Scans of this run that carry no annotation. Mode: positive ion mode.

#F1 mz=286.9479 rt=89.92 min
Large (above 10% of base peak): 104.992 177.067
Small (below 10%): 204.956 212.153

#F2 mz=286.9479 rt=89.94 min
Large (above 10% of base peak): 104.973 176.993 205.027 227.151 228.863 269.226 270.214
Small (below 10%): 100.080 109.012 116.091 121.128 137.069 155.160 203.189 224.146 226.186 236.254 238.103 244.031 251.199 258.091 285.010

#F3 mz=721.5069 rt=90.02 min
Large (above 10% of base peak): 184.087 295.092 517.512 527.558 533.323 555.209 567.587 580.480 591.530 603.433 636.894 637.499 639.358 661.547 663.614 678.014 685.934 703.143 704.193 704.896 705.749 712.763

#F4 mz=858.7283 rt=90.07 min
Large (above 10% of base peak): 183.972 841.018
Small (below 10%): 185.004 504.301 509.291 575.808 594.768 703.258 713.843 717.781 753.145 771.565 773.789 777.220 785.662 798.884 799.572 800.437 801.574 812.849 839.903 841.960

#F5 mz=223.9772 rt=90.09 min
Large (above 10% of base peak): 110.061 115.941 137.052 138.090 148.101 164.076 166.129 167.182 178.092 181.126 182.191 206.132 207.225
Small (below 10%): 100.098 108.002 114.094 140.005 155.054 179.142 196.164 208.077 209.995

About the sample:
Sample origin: Homo sapiens
MS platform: LTQ Orbitrap Velos
Material: Calu-3 2B4 cells
Method: lipidomics, positive mode
Treatment: MERS-CoV delta4b mutant infection
Time: 7 hours
Data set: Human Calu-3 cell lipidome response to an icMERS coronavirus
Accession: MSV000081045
